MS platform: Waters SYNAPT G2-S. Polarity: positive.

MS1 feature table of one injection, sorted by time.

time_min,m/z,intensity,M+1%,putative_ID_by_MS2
0.49,150.029,5.0e2,-,
0.50,643.272,5.0e2,-,
0.50,161.022,5.4e2,-,
0.50,332.109,6.2e2,-,
0.50,446.127,4.9e2,-,
0.51,330.093,9.0e2,-,
0.54,256.961,9.4e2,-,
0.54,572.233,6.0e2,-,
0.58,375.094,5.2e2,-,
0.60,373.136,4.9e2,-,
0.60,528.185,4.8e2,-,
0.61,643.262,4.5e2,38,
0.62,232.066,1.0e3,-,
0.64,572.228,8.3e2,-,
0.65,229.047,8.8e2,-,
0.65,309.039,4.9e2,-,
0.65,387.121,4.8e2,-,
0.67,643.261,5.7e2,24,
0.68,289.085,4.7e2,-,
0.69,93.000,7.0e2,-,
0.69,599.227,4.5e2,-,
0.75,120.010,7.9e2,-,
0.75,200.987,8.9e2,-,
0.76,360.122,1.3e3,-,
0.76,218.997,5.0e2,-,
0.76,165.002,4.9e2,-,
0.76,528.197,6.7e2,-,
0.76,140.001,4.8e2,-,
0.77,134.025,5.5e2,-,
0.77,344.109,6.1e2,-,
0.78,232.063,1.1e3,-,
0.78,287.088,7.5e2,-,
0.79,599.225,6.2e2,-,
0.81,316.082,5.2e2,-,
0.82,599.232,6.2e2,-,
0.83,446.130,5.6e2,-,
0.84,134.941,5.1e2,-,
0.84,287.091,4.7e2,-,
0.84,332.110,6.1e2,-,
0.85,180.103,5.0e2,-,
0.85,226.106,4.6e2,-,
0.86,373.135,4.9e2,-,
0.87,161.022,5.8e2,-,
0.87,329.109,5.7e2,-,
0.88,194.115,5.9e2,-,
0.88,403.144,5.1e2,-,
0.90,375.093,7.5e2,-,
0.90,111.091,5.1e2,-,
0.94,599.226,6.1e2,-,
0.95,212.917,6.7e2,-,
0.97,301.072,4.9e2,-,
0.98,387.120,6.0e2,-,
0.98,643.264,4.9e2,-,
0.99,140.002,5.1e2,-,
1.02,302.101,9.9e2,-,
1.02,344.109,5.8e2,-,
1.02,92.999,7.5e2,-,
1.02,287.092,5.7e2,-,
1.04,446.129,4.5e2,-,
1.05,134.941,5.2e2,-,
1.09,165.002,4.9e2,-,
1.09,208.988,4.7e2,-,
1.09,344.109,6.6e2,-,
1.10,330.093,8.3e2,-,
1.10,387.120,4.5e2,-,
1.10,238.999,5.7e2,-,
1.11,360.121,1.1e3,25,
1.11,120.010,1.0e3,-,
1.11,215.089,6.6e2,-,
1.11,329.109,6.2e2,-,
1.12,403.145,4.6e2,-,
1.12,183.012,6.1e2,-,
1.12,230.047,4.8e2,-,
1.13,191.071,4.6e2,-,
1.13,365.100,7.2e2,-,
1.14,431.163,6.4e2,-,
1.14,528.197,4.8e2,-,
1.17,232.065,8.6e2,23,
1.17,140.000,4.6e2,-,
1.19,161.023,5.9e2,-,
1.19,332.109,5.2e2,-,
1.19,643.265,6.0e2,-,
1.19,309.040,4.7e2,-,
1.20,360.123,8.0e2,-,
1.20,147.009,6.5e2,-,
1.21,263.053,4.5e2,-,
1.21,431.158,7.4e2,-,
1.21,387.121,5.4e2,-,
1.22,111.091,4.8e2,-,
1.24,457.154,1.1e3,-,
1.24,256.961,7.0e2,-,
1.26,431.154,6.2e2,-,
1.26,670.262,5.5e2,-,
1.26,218.997,4.5e2,-,
1.27,287.089,7.9e2,-,
1.27,573.231,4.8e2,-,
1.29,186.056,4.6e2,-,
1.30,454.156,4.5e2,-,
1.31,365.100,1.9e3,-,
1.32,446.129,5.4e2,-,
1.32,78.984,1.0e3,-,
1.32,360.122,9.5e2,-,
1.33,501.191,1.6e3,-,
1.33,572.227,1.0e3,-,
1.33,212.916,6.2e2,-,
1.33,134.941,5.0e2,-,
1.33,387.121,4.9e2,-,
1.34,375.093,6.1e2,-,
1.34,670.263,4.6e2,-,
1.34,599.225,6.8e2,-,
1.34,200.986,6.5e2,-,
1.35,457.157,7.8e2,-,
1.35,134.025,4.6e2,-,
1.36,714.299,1.1e3,-,
1.39,528.190,8.9e2,-,
1.41,232.066,6.6e2,-,
1.43,502.193,5.3e2,-,
1.43,670.265,4.5e2,-,
1.44,643.261,1.2e3,-,
1.44,212.917,5.1e2,-,
1.47,92.999,6.3e2,-,
1.48,147.009,5.7e2,-,
1.51,599.228,7.1e2,-,
1.51,212.916,4.7e2,-,
1.51,501.191,1.2e3,-,
1.57,375.093,6.3e2,-,
1.98,384.559,5.0e3,-,
1.98,1030.337,4.6e3,-,
1.98,503.671,4.0e3,-,
1.98,768.108,3.7e3,-,
2.01,363.305,1.9e4,-,
2.01,407.331,1.3e4,-,
2.01,1020.351,1.2e4,-,
2.01,1034.367,1.2e4,49,
2.01,413.284,9.9e3,-,
2.01,319.280,8.0e3,-,
2.01,510.680,5.9e3,41,
2.01,385.288,4.6e3,-,
2.01,133.084,2.7e3,-,
2.01,518.189,2.7e3,-,
2.07,403.315,1.4e4,-,
2.07,417.330,1.2e4,-,
2.07,427.299,1.0e4,-,
2.07,399.320,1.0e4,34,
2.07,468.382,1.0e4,-,
2.07,512.408,9.5e3,-,
2.07,415.314,8.6e3,-,
2.07,424.357,7.3e3,-,
2.07,391.336,5.2e3,-,
2.07,385.304,5.1e3,-,
2.07,433.325,4.9e3,-,
2.07,345.270,4.9e3,-,
2.07,429.311,4.4e3,-,
2.07,441.315,3.7e3,-,
2.07,644.484,3.3e3,-,
2.07,611.341,3.3e3,-,
2.07,496.413,3.3e3,-,
2.07,540.440,3.2e3,-,
2.07,419.309,3.0e3,-,
2.07,557.437,2.9e3,-,
2.07,401.299,2.9e3,-,
2.07,435.360,2.7e3,-,
2.07,593.332,2.7e3,-,
2.07,397.304,2.6e3,-,
2.07,452.387,2.1e3,-,
2.07,295.190,1.9e3,-,
2.07,381.310,1.8e3,-,
2.07,371.289,1.8e3,-,
2.07,455.331,1.8e3,-,
2.07,325.269,1.7e3,-,
2.07,601.464,1.4e3,-,
2.11,240.229,1.9e5,13,
2.11,268.260,7.0e4,17,
2.11,343.291,6.4e4,17,C19H39N2O3+
2.11,371.322,3.1e4,23,
2.11,329.312,1.8e4,19,
2.11,161.058,7.4e3,-,
2.11,151.037,6.1e3,-,
2.11,270.274,5.3e3,-,
2.11,244.224,4.7e3,-,
2.11,373.303,4.6e3,-,
2.11,296.291,4.5e3,-,
2.11,288.249,4.5e3,-,
2.11,810.545,3.4e3,46,
2.11,607.345,3.3e3,-,
2.11,526.423,3.2e3,33,
2.11,286.216,3.2e3,-,
2.11,399.352,3.1e3,-,
2.11,625.355,2.8e3,-,
2.11,897.483,2.8e3,72,
2.11,730.556,2.7e3,-,
2.11,282.275,2.7e3,-,
2.11,941.508,2.6e3,-,
2.11,678.468,2.6e3,-,
2.11,228.229,2.5e3,-,
2.11,584.465,2.5e3,-,
2.11,227.198,2.3e3,-,
2.11,532.378,2.2e3,-,
2.11,809.431,2.2e3,-,
2.11,1052.622,2.1e3,-,
2.11,327.074,2.1e3,-,
2.11,658.499,2.0e3,-,
2.11,226.214,2.0e3,-,
2.11,91.053,1.9e3,-,
2.11,212.198,1.9e3,-,
2.11,484.377,1.6e3,-,
2.11,746.553,1.5e3,-,
2.11,906.664,1.4e3,-,
2.11,254.245,1.3e3,-,
2.11,465.370,1.2e3,-,
2.11,241.176,1.2e3,-,
2.11,630.470,1.1e3,-,
2.14,229.083,5.5e4,14,
2.14,301.281,4.0e4,17,
2.14,149.022,2.4e4,8,
2.14,399.245,1.9e4,24,
2.14,892.528,1.6e4,53,
2.14,848.502,1.4e4,51,
2.14,936.552,1.1e4,58,
2.14,804.476,7.6e3,53,
2.14,980.577,7.5e3,59,
2.14,1024.604,4.9e3,58,
2.14,354.280,4.9e3,-,
2.14,299.158,4.9e3,-,
2.14,335.121,4.2e3,-,
2.14,766.520,4.2e3,43,
2.14,272.255,4.1e3,-,
2.14,722.494,3.4e3,-,
2.14,790.575,3.2e3,-,
2.14,614.475,3.1e3,40,
2.14,105.033,3.0e3,-,
2.14,634.443,2.9e3,-,
2.14,616.453,2.8e3,-,
2.14,672.516,2.8e3,-,
2.14,502.367,2.7e3,-,
2.14,732.534,2.7e3,62,
2.14,853.456,2.6e3,-,
2.14,674.494,2.6e3,60,
2.14,269.096,2.6e3,-,
2.14,1068.628,2.6e3,57,
2.14,614.438,2.5e3,-,
2.14,716.540,2.5e3,-,
2.14,163.074,2.5e3,-,
2.14,482.398,2.3e3,-,
2.14,848.618,2.2e3,76,
2.14,570.449,2.2e3,-,
2.14,760.565,2.0e3,-,
2.14,200.198,2.0e3,-,
2.14,440.352,1.8e3,-,
2.14,1112.656,1.7e3,68,
2.14,103.074,1.7e3,-,
2.14,788.597,1.7e3,-,
2.14,175.131,1.7e3,-,
2.14,804.592,1.7e3,-,
2.14,558.413,1.6e3,-,
2.14,121.027,1.5e3,-,
2.14,284.291,1.4e3,-,
2.14,205.083,1.4e3,-,
2.14,325.208,1.4e3,-,
2.14,356.274,1.4e3,-,
2.14,1096.644,1.3e3,-,
2.14,704.500,1.3e3,-,
2.14,227.125,1.3e3,-,
2.14,542.419,9.0e2,-,
2.18,230.245,1.2e4,-,
2.18,710.196,9.4e3,41,
2.18,393.303,8.6e3,-,
2.18,509.424,6.2e3,51,
2.18,394.302,4.1e3,-,
2.18,693.171,4.0e3,-,
2.18,546.392,3.9e3,28,
2.18,488.351,3.3e3,-,
2.18,590.418,3.1e3,32,
2.18,658.464,2.6e3,58,
2.18,444.326,2.6e3,-,
2.18,760.452,2.6e3,-,
2.18,383.274,2.3e3,-,
2.18,702.489,2.2e3,-,
2.18,495.409,1.9e3,-,
2.18,458.342,1.9e3,-,
2.18,379.299,1.9e3,-,
2.18,365.131,1.9e3,-,
2.18,409.277,1.8e3,-,
2.18,423.328,1.7e3,-,
2.18,686.532,1.6e3,-,
2.18,572.427,1.6e3,-,
2.18,248.208,1.3e3,-,
2.18,391.279,1.2e3,-,
2.21,365.272,1.9e4,22,
2.21,258.276,1.3e4,-,
2.21,210.182,6.6e3,-,
2.21,338.337,5.4e3,-,
2.21,751.223,4.5e3,58,
2.21,255.215,3.9e3,44,
2.21,269.219,3.8e3,-,
2.21,587.495,3.6e3,45,
2.21,252.194,3.5e3,-,
2.21,381.246,3.1e3,-,
2.21,645.495,2.9e3,37,
2.21,413.260,2.4e3,-,
2.21,738.226,1.9e3,-,
2.21,570.413,1.8e3,49,
2.21,310.231,1.3e3,-,
2.21,349.299,1.2e3,-,
2.21,308.227,1.1e3,-,
2.21,747.519,9.6e2,-,
2.24,441.292,3.4e3,-,
2.24,388.388,3.2e3,-,
2.24,316.280,2.3e3,-,
2.30,266.219,4.0e3,-,
2.30,469.322,1.6e3,-,
2.30,139.122,1.0e3,-,
2.30,447.342,8.9e2,-,
2.30,285.214,7.7e2,-,
2.30,339.261,5.4e2,-,
2.33,359.119,4.5e3,17,
2.33,408.317,3.8e3,34,
2.33,518.460,3.5e3,27,
2.33,181.168,2.7e3,-,
2.33,240.204,2.1e3,-,
2.33,234.146,2.0e3,-,
2.33,492.446,1.8e3,-,
2.33,199.178,1.8e3,-,
2.33,157.168,1.4e3,-,
2.33,430.155,1.3e3,-,
2.33,352.212,1.2e3,-,
2.33,252.204,1.1e3,-,
2.33,504.446,1.0e3,-,
2.33,313.244,9.6e2,-,
2.33,426.325,9.3e2,-,
2.33,238.189,7.9e2,-,
2.33,390.306,7.8e2,-,
2.33,358.362,7.2e2,-,
2.37,370.290,4.3e3,-,
2.37,195.183,4.2e3,-,
2.37,393.316,4.1e3,-,
2.37,167.152,2.3e3,-,
2.37,209.198,1.7e3,-,
2.37,242.219,1.5e3,-,
2.37,457.155,9.0e2,-,
2.37,337.255,8.2e2,-,
2.37,372.343,8.2e2,-,
2.37,175.121,8.1e2,-,
2.37,434.345,8.0e2,-,
2.37,252.121,7.8e2,-,
2.37,719.529,7.2e2,-,
2.37,691.498,6.7e2,-,
2.37,474.395,5.4e2,-,
2.40,536.158,6.8e3,43,
2.40,280.235,5.9e3,-,
2.40,242.281,3.9e3,-,
2.40,294.250,2.2e3,-,
2.40,485.351,1.5e3,-,
2.40,416.330,9.7e2,-,
2.40,539.157,8.0e2,-,
2.40,373.137,6.5e2,-,
2.40,400.375,4.8e2,-,
2.44,182.188,3.2e5,12,
2.44,100.111,5.9e3,-,
2.44,326.373,5.3e3,22,
2.44,399.344,1.1e3,-,
2.44,519.132,6.3e2,-,
2.46,332.327,7.4e5,24,
2.46,304.296,2.5e5,20,
2.46,346.306,4.3e4,23,
2.46,285.286,1.9e4,18,
2.46,240.266,1.3e4,16,
2.46,402.403,1.6e3,-,
2.46,473.392,1.4e3,-,
2.46,402.351,1.1e3,-,
2.46,376.352,1.0e3,-,
2.46,374.336,9.6e2,-,
2.46,91.054,5.2e2,-,
2.47,610.175,1.8e4,57,
2.47,348.321,1.3e4,20,
2.47,212.234,3.9e3,-,
2.47,257.255,1.7e3,-,
2.47,259.251,1.1e3,-,
2.47,270.312,7.9e2,-,
2.47,241.231,7.7e2,-,
2.47,243.182,7.0e2,-,
2.53,229.224,1.7e3,-,
2.53,268.297,1.6e3,-,
2.53,298.306,1.2e3,-,
2.56,360.358,1.1e5,25,C25H46N+
2.56,228.265,1.2e4,21,
2.56,284.327,9.6e3,20,
2.56,214.251,4.6e3,-,
2.56,318.274,4.5e3,-,
2.56,362.300,4.0e3,34,
2.56,320.290,3.5e3,19,
2.56,271.271,3.5e3,-,
2.56,663.443,2.6e3,-,
2.56,83.085,2.3e3,-,
2.56,120.010,6.2e2,-,
2.56,256.297,6.2e2,-,
2.56,190.157,4.9e2,-,
2.56,607.381,4.6e2,-,
2.60,458.466,2.6e4,36,
2.60,528.507,6.8e2,-,
